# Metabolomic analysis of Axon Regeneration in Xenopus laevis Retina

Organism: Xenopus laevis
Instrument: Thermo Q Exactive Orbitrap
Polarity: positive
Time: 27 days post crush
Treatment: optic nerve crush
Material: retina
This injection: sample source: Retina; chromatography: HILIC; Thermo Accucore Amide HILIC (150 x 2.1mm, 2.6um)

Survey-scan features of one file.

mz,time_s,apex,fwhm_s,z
344.227,830,1.4e5,4,-
302.283,830,1.4e5,3,1
254.284,830,1.4e5,4,-
314.304,830,1.4e5,4,1
708.487,830,1.3e5,4,1
488.357,830,1.3e5,4,1
277.114,839,1.1e6,4,1
203.175,839,1.1e6,4,1
125.107,839,1.0e6,4,1
111.092,839,1.0e6,4,1
217.104,839,9.5e5,4,1
155.144,839,9.3e5,4,1
300.325,839,9.0e5,4,1
118.123,839,8.5e5,4,1
167.154,839,8.3e5,4,1
83.061,839,7.4e5,4,1
360.362,839,7.2e5,4,1
130.159,839,6.6e5,4,1
104.109,839,5.7e5,4,-
215.125,839,5.6e5,4,1
296.294,839,5.3e5,4,1
196.206,839,4.9e5,4,1
139.123,839,4.9e5,3,-
193.133,839,4.8e5,3,-
103.095,839,4.8e5,4,1
240.180,839,4.8e5,4,1
331.208,839,4.6e5,4,1
313.198,839,4.6e5,4,1
116.107,839,4.6e5,4,-
337.146,839,4.6e5,4,1
119.118,839,4.1e5,4,-
296.243,839,4.0e5,4,1
371.091,839,3.9e5,4,1
182.190,839,3.8e5,4,-
127.123,839,3.7e5,3,-
153.138,839,3.6e5,4,-
141.138,839,3.5e5,4,-
261.130,839,3.5e5,4,1
305.156,839,3.4e5,4,-
226.951,839,3.4e5,4,-
342.336,839,3.3e5,4,1
89.116,839,3.2e5,4,-
160.133,839,3.2e5,3,-
100.112,839,3.2e5,4,-
346.310,839,3.1e5,4,1
576.410,839,3.0e5,4,1
202.180,839,3.0e5,4,-
114.128,839,3.0e5,4,-
104.105,839,2.9e5,8,-
312.289,839,2.9e5,4,1
597.339,839,2.8e5,4,1
118.086,839,2.7e5,4,-
620.436,839,2.7e5,4,1
95.061,839,2.6e5,4,-
97.076,839,2.5e5,4,-
387.086,839,2.5e5,4,1
532.383,839,2.5e5,4,-
255.156,839,2.4e5,4,-
553.313,839,2.3e5,4,-
270.279,839,2.3e5,4,-
205.191,839,2.3e5,4,-
641.365,839,2.2e5,5,1
81.045,839,2.2e5,4,-
250.201,839,2.2e5,4,-
173.078,839,2.1e5,4,-
251.185,839,2.1e5,3,-
280.299,839,2.1e5,4,1
336.274,839,2.1e5,5,-
308.242,839,2.1e5,4,-
212.149,839,2.0e5,4,-
664.462,839,2.0e5,4,1
349.183,839,2.0e5,4,-
318.278,839,1.9e5,4,1
495.090,839,1.9e5,4,1
254.284,839,1.9e5,4,-
300.201,839,1.9e5,4,-
685.391,839,1.9e5,4,1
493.313,839,1.9e5,4,1
123.079,839,1.9e5,5,-
344.227,839,1.9e5,4,-
108.081,839,1.9e5,4,-
158.154,839,1.8e5,4,-
90.977,839,1.8e5,5,-
365.157,839,1.8e5,4,1
94.066,839,1.8e5,4,-
193.181,839,1.7e5,4,-
330.315,839,1.7e5,4,1
301.075,839,1.7e5,4,-
488.357,839,1.7e5,4,-
222.169,839,1.7e5,4,-
388.253,839,1.7e5,4,1
314.305,839,1.6e5,4,-
350.166,839,1.6e5,4,-
537.339,839,1.6e5,4,-
106.111,839,1.6e5,4,-
391.193,839,1.6e5,4,-
393.209,839,1.6e5,4,-
136.112,839,1.6e5,4,-
158.964,839,1.6e5,4,-
106.065,839,1.5e5,4,-
122.096,839,1.5e5,3,-
150.128,839,1.5e5,4,-
144.138,839,1.5e5,4,-
168.113,839,1.5e5,4,-
104.079,839,1.5e5,6,-
405.052,839,1.5e5,4,1
708.488,839,1.5e5,5,-
116.144,839,1.5e5,4,-
195.122,839,1.4e5,3,-
409.183,839,1.4e5,4,-
348.325,839,1.4e5,4,-
101.108,839,1.4e5,4,-
233.078,839,1.4e5,4,-
368.352,839,1.4e5,4,-
268.211,839,1.4e5,5,-
302.284,839,1.4e5,4,1
129.139,839,1.3e5,3,-
581.365,839,1.3e5,4,-
141.102,839,1.3e5,3,-
318.292,839,1.3e5,4,-
79.990,841,5.6e5,5,-
79.990,848,7.1e5,4,-
87.100,848,7.0e5,4,-
146.117,848,6.1e5,4,-
325.154,848,2.5e5,4,-
100.112,848,2.0e5,4,-
337.146,848,2.0e5,4,-
103.095,848,1.9e5,4,-
95.061,848,1.8e5,5,-
81.045,848,1.7e5,4,-
576.409,848,1.7e5,4,-
123.079,848,1.4e5,4,-
336.274,848,1.4e5,4,-
104.110,848,1.3e5,12,-
263.088,852,1.2e6,4,1
111.092,852,1.0e6,4,1
353.145,852,1.0e6,4,1
304.299,852,1.0e6,4,1
282.315,852,9.5e5,4,1
146.117,852,9.5e5,3,1
273.167,852,8.9e5,4,1
125.107,852,8.4e5,4,1
256.299,852,8.2e5,4,1
300.325,852,6.5e5,4,1
217.104,852,6.2e5,4,1
203.175,852,6.2e5,4,1
277.113,852,6.2e5,4,1
360.362,852,5.7e5,4,1
118.123,852,5.7e5,4,1
155.144,852,5.5e5,4,1
167.154,852,5.3e5,4,1
83.061,852,5.0e5,4,-
240.180,852,4.3e5,4,-
116.107,852,4.0e5,4,-
215.125,852,3.8e5,4,1
79.990,852,3.7e5,5,-
296.242,852,3.6e5,4,-
313.198,852,3.6e5,4,1
196.206,852,3.4e5,4,1
75.100,852,3.4e5,4,-
532.383,852,3.4e5,4,1
342.336,852,3.3e5,4,1
296.294,852,3.1e5,4,1
331.208,852,3.0e5,4,1
620.436,852,3.0e5,4,1
130.159,852,3.0e5,4,-
119.118,852,3.0e5,4,-
576.409,852,2.8e5,4,1
118.086,852,2.7e5,4,-
139.123,852,2.7e5,4,-
141.138,852,2.7e5,4,-
371.091,852,2.7e5,4,1
641.365,852,2.6e5,4,1
193.133,852,2.6e5,4,1
337.146,852,2.4e5,4,-
114.128,852,2.2e5,4,-
597.339,852,2.2e5,4,1
305.156,852,2.1e5,4,-
173.078,852,2.0e5,4,-
346.310,852,1.9e5,4,-
708.488,852,1.9e5,4,1
495.089,852,1.9e5,4,1
664.462,852,1.9e5,4,1
268.211,852,1.9e5,4,-
308.242,852,1.9e5,5,-
160.133,852,1.9e5,4,-
488.357,852,1.9e5,4,1
270.279,852,1.9e5,4,-
205.191,852,1.8e5,4,-
336.274,852,1.8e5,4,1
233.078,852,1.7e5,4,-
330.315,852,1.7e5,4,-
389.177,852,1.7e5,5,-
326.253,852,1.6e5,5,-
314.304,852,1.6e5,5,-
255.156,852,1.6e5,4,-
685.391,852,1.6e5,4,1
261.130,852,1.6e5,4,1
182.190,852,1.6e5,5,-
181.025,852,1.6e5,7,-
